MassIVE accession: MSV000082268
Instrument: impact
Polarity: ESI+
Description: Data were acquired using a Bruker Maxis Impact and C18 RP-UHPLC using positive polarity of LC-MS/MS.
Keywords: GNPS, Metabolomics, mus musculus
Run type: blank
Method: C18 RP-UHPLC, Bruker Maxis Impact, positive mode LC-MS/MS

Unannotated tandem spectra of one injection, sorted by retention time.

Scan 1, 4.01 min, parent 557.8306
133.085 876 / 144.077 994 / 166.090 473 / 177.112 1000 / 188.100 544

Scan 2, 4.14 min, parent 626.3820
394.972 22 / 477.987 32 / 478.994 33 / 540.005 26 / 541.008 110 / 542.012 24 / 559.021 32 / 622.027 45 / 623.031 1000 / 624.034 252

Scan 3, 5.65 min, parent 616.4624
117.090 277 / 233.172 174 / 287.942 135 / 331.953 143 / 351.955 146 / 373.960 141 / 393.968 555 / 413.973 130 / 415.967 217 / 455.991 553 / 475.997 392 / 477.988 442 / 540.003 1000 / 558.016 466

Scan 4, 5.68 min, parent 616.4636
117.088 176 / 175.131 124 / 331.950 168 / 351.954 117 / 393.967 206 / 395.967 133 / 413.979 274 / 415.971 162 / 455.986 191 / 475.987 151 / 477.987 218 / 540.003 1000 / 558.014 510

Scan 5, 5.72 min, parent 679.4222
621.414 30 / 679.423 1000

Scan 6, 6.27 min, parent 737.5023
737.414 19 / 737.502 1000

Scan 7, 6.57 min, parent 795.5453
622.020 18 / 691.922 17 / 711.931 16 / 729.943 61 / 731.929 26 / 795.542 1000

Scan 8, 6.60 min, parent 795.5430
540.002 23 / 602.021 21 / 711.938 12 / 729.934 28 / 731.926 19 / 795.544 1000

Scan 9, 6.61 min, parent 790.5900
117.091 1000 / 175.135 524 / 233.173 330 / 711.920 399 / 729.942 833

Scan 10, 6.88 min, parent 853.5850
622.029 18 / 853.584 1000

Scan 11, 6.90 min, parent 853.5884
247.467 14 / 622.021 27 / 853.586 1000

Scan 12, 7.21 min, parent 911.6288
909.582 37 / 911.630 1000

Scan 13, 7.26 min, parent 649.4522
649.451 1000

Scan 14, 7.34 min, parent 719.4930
157.123 8 / 719.492 1000

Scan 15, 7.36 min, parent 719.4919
719.492 1000

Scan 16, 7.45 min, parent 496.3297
493.323 61 / 493.828 51 / 496.329 1000

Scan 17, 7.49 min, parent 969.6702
967.618 38 / 969.673 1000

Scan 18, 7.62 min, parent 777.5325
777.535 1000

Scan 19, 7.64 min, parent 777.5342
777.535 1000

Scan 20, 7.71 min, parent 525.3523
522.338 25 / 522.596 77 / 522.846 39 / 523.606 73 / 525.352 1000

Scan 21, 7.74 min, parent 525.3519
507.413 29 / 522.340 28 / 522.597 34 / 522.851 26 / 523.605 40 / 525.351 1000

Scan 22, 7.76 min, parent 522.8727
522.337 297 / 522.597 1000

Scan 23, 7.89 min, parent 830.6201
99.079 269 / 115.073 202 / 157.122 1000 / 175.131 267 / 215.166 188 / 622.033 192 / 830.622 257

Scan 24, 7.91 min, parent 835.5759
157.124 9 / 835.577 1000

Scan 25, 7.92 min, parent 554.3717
551.370 32 / 554.373 1000

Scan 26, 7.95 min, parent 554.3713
447.294 23 / 551.864 33 / 554.373 1000

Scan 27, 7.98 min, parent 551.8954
429.286 1000

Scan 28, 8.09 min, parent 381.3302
111.038 121 / 113.015 46 / 115.959 54 / 129.048 218 / 130.046 47 / 131.026 48 / 145.039 194 / 166.011 51 / 336.199 136 / 345.277 47 / 352.206 81 / 353.220 68 / 354.211 242 / 355.218 86 / 363.317 170 / 364.324 66 / 365.300 55 / 381.329 1000

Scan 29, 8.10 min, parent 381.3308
111.038 74 / 115.960 65 / 127.033 49 / 129.046 280 / 145.041 143 / 173.985 43 / 336.203 52 / 347.292 75 / 352.194 41 / 353.212 57 / 354.214 129 / 355.213 52 / 363.315 133 / 365.296 80 / 381.330 1000

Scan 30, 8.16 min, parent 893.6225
157.120 8 / 158.126 9 / 893.620 1000

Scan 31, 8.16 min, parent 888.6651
99.080 353 / 115.074 124 / 117.088 95 / 157.122 1000 / 175.132 104 / 215.168 161 / 233.176 95 / 888.664 562

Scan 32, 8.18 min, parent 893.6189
157.123 6 / 158.128 6 / 893.620 1000

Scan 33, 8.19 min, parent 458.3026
455.282 61 / 455.795 68 / 458.305 1000

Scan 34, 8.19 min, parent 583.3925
447.296 19 / 558.017 36 / 580.387 56 / 583.394 1000

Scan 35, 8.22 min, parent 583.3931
117.092 19 / 118.097 14 / 175.133 17 / 176.134 14 / 218.098 21 / 558.017 38 / 580.395 16 / 583.393 1000

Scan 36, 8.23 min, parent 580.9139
175.131 513 / 389.254 594 / 447.297 1000 / 505.333 669

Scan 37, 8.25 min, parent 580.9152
157.100 656 / 325.220 641 / 389.249 1000 / 563.370 916

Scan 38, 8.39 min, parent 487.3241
487.325 1000

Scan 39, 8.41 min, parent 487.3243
466.312 25 / 484.318 31 / 484.819 27 / 487.325 1000

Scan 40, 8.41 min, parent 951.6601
157.121 12 / 948.717 7 / 951.663 1000

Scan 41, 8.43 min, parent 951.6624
99.079 9 / 157.121 12 / 951.662 1000

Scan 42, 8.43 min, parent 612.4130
117.091 37 / 447.289 16 / 609.338 45 / 609.910 15 / 610.340 27 / 612.414 1000

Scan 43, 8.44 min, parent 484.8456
484.317 1000 / 484.818 556 / 485.345 534

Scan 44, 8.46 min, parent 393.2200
173.009 67 / 174.988 124 / 177.005 112 / 184.986 91 / 185.014 74 / 189.005 108 / 199.001 89 / 271.098 112 / 307.136 455 / 308.151 110 / 309.151 388 / 310.172 223 / 311.167 633 / 312.170 148 / 325.150 178 / 326.165 112 / 327.161 731 / 328.175 358 / 329.179 1000 / 330.177 150 / 331.180 77 / 346.190 257 / 347.188 739 / 348.191 219 / 349.186 77 / 364.207 81 / 365.199 167 / 379.316 80

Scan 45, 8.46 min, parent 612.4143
186.123 22 / 283.261 18 / 329.176 27 / 330.182 33 / 331.212 19 / 447.291 18 / 609.339 97 / 610.344 51 / 610.406 20 / 612.415 1000

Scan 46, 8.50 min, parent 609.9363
175.128 506 / 389.252 618 / 447.295 1000 / 505.332 671

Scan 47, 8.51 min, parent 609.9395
389.248 1000

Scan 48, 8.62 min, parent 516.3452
495.319 30 / 514.539 20 / 516.347 1000

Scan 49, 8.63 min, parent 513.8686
157.121 969 / 212.952 979 / 495.328 1000

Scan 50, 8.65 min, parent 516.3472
157.123 13 / 208.971 17 / 359.252 10 / 495.324 13 / 495.822 10 / 514.540 15 / 516.346 1000

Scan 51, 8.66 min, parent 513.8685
157.120 752 / 323.227 644 / 341.236 946 / 342.244 690 / 495.319 1000 / 495.826 713
